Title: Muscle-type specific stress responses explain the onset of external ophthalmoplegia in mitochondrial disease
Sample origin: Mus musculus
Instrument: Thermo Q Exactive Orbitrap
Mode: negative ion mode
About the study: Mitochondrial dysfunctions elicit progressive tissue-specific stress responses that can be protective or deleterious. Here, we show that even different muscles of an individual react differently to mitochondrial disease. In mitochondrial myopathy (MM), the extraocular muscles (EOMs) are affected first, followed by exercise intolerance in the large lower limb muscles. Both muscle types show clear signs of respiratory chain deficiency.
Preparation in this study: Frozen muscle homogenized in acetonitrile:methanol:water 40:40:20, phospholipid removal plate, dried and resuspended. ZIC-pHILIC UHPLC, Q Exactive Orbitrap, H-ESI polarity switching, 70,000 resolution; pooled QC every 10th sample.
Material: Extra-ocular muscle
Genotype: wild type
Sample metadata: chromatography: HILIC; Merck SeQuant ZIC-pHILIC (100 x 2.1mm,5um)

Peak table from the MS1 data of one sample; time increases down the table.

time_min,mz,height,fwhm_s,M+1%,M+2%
9.86,213.078,1.8e5,8,-,-
9.86,320.245,1.6e5,12,-,-
9.86,90.972,1.4e5,12,-,-
9.86,74.025,1.2e5,7,-,-
9.88,60.980,5.1e6,9,-,-
9.88,147.030,2.5e6,20,-,-
9.88,383.115,6.3e5,12,-,-
9.88,226.012,4.5e5,36,-,-
9.88,96.995,1.9e5,15,-,-
9.90,199.001,8.8e5,9,-,-
9.90,228.000,3.1e5,16,-,-
9.90,244.023,2.4e5,19,-,-
9.90,157.051,2.1e5,9,-,-
9.90,89.002,1.5e5,17,-,-
9.92,145.014,3.1e6,22,9,-
9.92,209.030,2.0e6,36,-,-
9.92,664.119,3.5e5,8,-,-
9.92,131.046,2.9e5,10,-,-
9.92,166.975,2.9e5,10,-,-
9.92,193.027,2.2e5,6,-,-
9.94,572.081,4.7e6,10,20,-
9.94,139.985,4.3e6,9,-,-
9.94,185.013,3.9e5,10,-,-
9.94,161.009,3.9e5,33,-,-
9.94,383.047,3.7e5,7,-,-
9.96,285.536,1.6e6,9,25,-
9.96,134.047,3.6e5,14,-,-
9.96,290.088,2.6e5,13,-,-
9.96,199.805,2.0e5,9,-,-
9.98,141.980,3.5e5,15,-,-
10.00,60.997,1.2e6,21,-,-
10.02,542.069,8.5e5,10,-,-
10.02,311.296,1.6e5,8,-,-
10.04,60.980,3.2e6,5,-,-
10.04,429.127,6.3e5,9,-,-
10.04,269.249,4.0e5,34,-,-
10.04,91.029,2.8e5,26,-,-
10.04,189.077,2.7e5,7,-,-
10.04,401.057,2.1e5,9,-,-
10.04,213.079,1.7e5,6,-,-
10.06,308.099,1.6e6,13,-,-
10.06,132.868,4.4e5,27,-,-
10.08,61.006,2.8e6,7,-,-
10.08,125.001,4.6e5,24,-,-
10.08,87.045,3.7e5,24,-,-
10.08,59.997,2.8e5,55,-,-
10.12,131.035,4.8e5,13,-,-
10.12,285.271,3.5e5,30,-,-
10.14,203.092,4.3e5,13,-,-
10.14,211.001,4.1e5,14,-,-
10.14,156.013,3.7e5,36,-,-
10.14,171.139,2.2e5,6,-,-
10.16,299.054,5.5e5,12,-,-
10.16,288.120,2.9e5,9,-,-
10.17,195.051,5.7e6,16,9,-
10.19,90.972,3.2e5,28,-,-
10.21,60.988,2.2e6,9,-,-
10.21,217.048,4.1e5,16,-,-
10.21,185.082,3.3e5,8,-,-
10.21,397.160,2.9e5,10,-,-
10.23,61.006,5.6e6,5,-,-
10.23,159.066,1.3e6,10,-,-
10.25,479.237,2.5e5,6,-,-
10.27,157.037,2.3e6,13,-,-
10.27,181.072,1.4e6,19,-,-
10.27,84.009,1.3e6,45,-,-
10.27,187.061,5.9e5,12,-,-
10.27,86.025,2.8e5,48,-,-
10.31,118.051,6.8e6,6,-,-
10.31,165.040,3.4e6,13,-,-
10.31,111.009,2.0e5,13,-,-
10.35,274.177,3.1e5,10,-,-
10.37,72.009,3.9e5,19,-,-
10.37,383.047,3.6e5,6,-,-
10.37,189.077,3.5e5,6,-,-
10.43,126.003,5.9e6,5,-,-
10.43,165.019,1.9e6,14,-,-
10.43,103.015,3.0e5,26,-,-
10.45,79.957,7.4e5,6,-,-
10.47,61.005,5.6e6,5,-,-
10.47,143.108,6.0e5,36,-,-
10.47,59.997,3.3e5,62,-,-
10.47,334.045,2.1e5,5,-,-
10.49,60.988,1.9e6,16,-,-
10.49,124.001,1.3e6,20,-,-
10.52,115.077,4.1e5,41,-,-
10.54,124.003,2.9e6,8,-,-
10.54,123.999,8.4e5,8,-,-
10.56,596.085,1.4e6,9,-,-
10.58,471.071,5.8e6,13,16,-
10.58,626.064,1.5e6,16,23,-
10.58,721.102,8.3e5,10,-,-
10.58,420.022,3.2e5,13,-,-
10.60,318.096,4.4e6,13,10,-
10.60,79.957,3.4e6,9,-,-
10.60,631.142,8.9e5,10,-,-
10.60,69.343,2.2e5,6,-,-
10.62,125.007,4.9e6,20,-,-
10.62,374.037,4.4e6,19,-,-
10.62,126.012,4.0e6,10,-,-
